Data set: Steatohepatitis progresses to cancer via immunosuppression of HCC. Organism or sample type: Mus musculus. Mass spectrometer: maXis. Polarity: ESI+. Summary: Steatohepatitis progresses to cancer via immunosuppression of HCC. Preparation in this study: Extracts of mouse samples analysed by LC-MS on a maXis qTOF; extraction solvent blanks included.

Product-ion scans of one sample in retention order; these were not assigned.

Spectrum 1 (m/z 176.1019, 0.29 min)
"Peak m/z","Abundance"
"159.0772","100"
"116.0717","22"
"113.0727","20"
"130.0862","18"
"130.0503","15"
"112.0762","13"
"84.0451","10"
"87.0442","10"
"98.0610","10"
"158.0807","8"
"115.0880","6"
"133.0292","5"
"140.0715","5"
"114.0552","4"
"160.0791","4"
"157.0960","4"
"130.1264","3"
"129.0695","3"
"84.0797","3"
"111.0566","3"
"129.1000","2"
"86.0611","2"
"153.0851","2"
"120.0823","2"
"106.0504","1"
"90.0548","1"
"132.0516","1"
"152.0939","1"

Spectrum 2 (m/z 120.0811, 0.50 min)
"Peak m/z","Abundance"
"120.0794","100"
"93.0690","8"
"101.0246","7"
"91.0517","6"

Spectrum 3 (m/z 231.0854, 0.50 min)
"Peak m/z","Abundance"
"231.0858","100"
"116.0739","21"
"86.0969","20"
"207.0165","14"
"84.0829","14"
"198.0734","12"
"183.1186","11"
"214.0657","11"
"120.0665","10"
"210.0374","10"
"115.0703","9"
"98.0611","9"
"111.0731","9"
"201.1239","9"
"186.1096","8"
"158.0157","8"
"219.0073","8"
"114.0647","8"
"147.0747","8"
"207.0389","8"
"143.0849","7"
"197.1005","7"
"212.0924","7"
"130.0441","7"
"140.0159","7"
"134.9735","7"
"156.0771","7"
"166.0871","7"

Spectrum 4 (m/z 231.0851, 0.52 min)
"Peak m/z","Abundance"
"231.0859","100"
"212.0973","7"
"86.0977","7"
"188.1205","7"
"101.0034","6"
"186.0757","6"
"221.0753","5"
"212.1483","4"
"131.9783","4"
"99.0191","4"
"151.0477","4"
"84.0805","4"
"114.0674","4"
"122.0788","4"
"184.0718","4"
"81.0338","4"
"215.0772","4"
"114.1024","3"
"120.9777","3"
"162.9811","3"
"102.9696","3"
"114.0507","3"
"173.0938","3"
"141.0194","3"
"197.0615","3"
"198.0819","3"
"213.2031","3"
"120.0614","3"

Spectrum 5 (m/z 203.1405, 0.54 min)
"Peak m/z","Abundance"
"203.1432","100"
"86.0947","33"
"174.9918","28"
"158.1107","24"
"126.0606","23"
"168.9912","22"
"98.1020","20"
"138.0520","17"
"172.1082","16"
"184.1111","16"
"158.0830","15"
"144.0686","14"
"161.0724","14"
"114.9568","14"
"140.1027","14"
"173.0779","12"
"193.0020","12"
"157.0693","11"
"169.0279","11"
"143.0461","10"
"173.9741","10"
"88.0406","10"
"158.0709","10"
"136.9507","9"
"142.9502","9"
"156.9807","9"
"185.0797","9"

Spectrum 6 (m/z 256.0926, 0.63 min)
"Peak m/z","Abundance"
"256.0916","100"
"196.0725","19"
"210.0994","18"
"162.9671","17"
"219.0299","16"
"249.1001","12"
"134.0806","11"
"234.0174","11"
"123.1179","11"
"221.0656","11"
"197.0013","10"
"210.0776","10"
"215.9933","10"
"168.0336","10"
"179.1416","10"
"108.0420","9"
"118.0578","9"
"134.0448","9"
"132.0441","9"
"196.9156","9"
"214.1246","8"
"219.2028","8"
"148.1116","8"
"192.0661","8"
"241.0944","8"
"164.0742","8"
"213.1402","8"
"221.0353","8"

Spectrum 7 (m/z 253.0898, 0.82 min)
"Peak m/z","Abundance"
"137.0459","100"
"136.0634","69"
"234.1127","7"
"201.0216","7"
"205.9831","6"
"120.0807","5"
"178.0865","5"
"181.1572","5"
"207.1091","5"
"192.0374","5"
"202.9714","5"
"209.1374","4"
"251.0572","4"
"197.0501","4"
"211.1065","4"
"229.0182","4"
"138.0495","4"
"177.1670","4"
"84.0788","4"
"189.1399","4"
"153.0808","4"
"184.0625","4"
"211.0834","4"
"115.0563","3"
"166.0412","3"
"209.1016","3"
"207.0648","3"
"220.1099","3"

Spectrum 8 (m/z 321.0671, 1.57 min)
"Peak m/z","Abundance"
"321.0682","100"
"312.0610","45"
"161.0280","18"
"267.1354","15"
"319.1493","15"
"84.0841","12"
"170.0332","12"
"186.1709","11"
"201.1187","11"
"199.1468","11"
"150.8993","11"
"214.1648","11"
"304.1496","10"
"303.1687","10"
"227.0463","10"
"86.0953","9"
"319.0956","9"
"173.1173","9"
"299.0595","9"
"283.0464","9"
"255.0527","8"
"133.0520","8"
"184.1265","8"
"139.0126","8"
"201.0072","8"
"276.1565","8"
"144.0256","7"
"147.1115","7"

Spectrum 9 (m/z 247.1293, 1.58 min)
"Peak m/z","Abundance"
"247.1266","100"
"86.0965","36"
"201.1217","33"
"132.1038","32"
"200.1307","31"
"130.0887","26"
"115.0548","24"
"133.0347","22"
"87.1014","22"
"212.0814","19"
"236.0671","17"
"116.0720","16"
"213.0995","16"
"148.0525","15"
"156.0823","15"
"183.1140","15"
"224.0994","15"
"166.0863","14"
"174.0882","14"
"129.1042","13"
"190.0588","13"
"230.1328","13"
"169.0877","12"
"209.1353","12"
"189.0640","12"
"205.1024","12"
"136.0587","12"
"187.1076","12"

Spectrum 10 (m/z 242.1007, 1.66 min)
"Peak m/z","Abundance"
"242.1002","100"
"206.0467","21"
"225.1263","9"
"177.1015","8"
"224.0889","7"
"167.0891","7"
"212.1325","6"
"120.0799","6"
"223.1159","6"
"127.0543","6"
"183.1506","6"
"195.0737","5"
"171.9932","5"
"108.0591","5"
"164.0739","5"
"132.1026","4"
"188.0959","4"
"178.1369","4"
"197.1287","4"
"219.0722","4"
"231.1484","4"
"166.0934","4"
"196.1422","4"
"162.0888","4"
"171.0787","4"
"233.1269","4"
"120.0496","4"
"155.0873","4"

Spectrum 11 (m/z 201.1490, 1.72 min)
"Peak m/z","Abundance"
"86.0962","100"
"201.1475","79"
"175.1213","53"
"114.0663","34"
"158.9684","19"
"195.9661","17"
"152.0864","16"
"156.1138","15"
"116.0654","15"
"178.0845","13"
"155.0699","13"
"139.0827","12"
"176.9813","11"
"182.0833","11"
"124.0432","11"
"188.1377","10"
"112.0754","10"
"122.0963","10"
"163.0157","10"
"174.0652","10"
"158.1186","9"
"156.1339","8"
"119.0217","8"
"87.0973","8"
"109.0619","8"
"176.1287","8"

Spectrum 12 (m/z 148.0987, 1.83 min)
"Peak m/z","Abundance"
"148.0974","100"
"140.0822","56"
"113.0582","35"
"126.0659","8"
"114.0630","8"
"102.0766","5"
"140.1203","5"
"128.9895","5"
"99.0388","5"
"125.0023","4"
"123.9707","4"
"145.0255","4"
"110.0664","4"
"108.0543","3"
"130.0897","3"
"84.0448","2"
"139.8904","2"
"133.0362","2"
"98.0756","2"
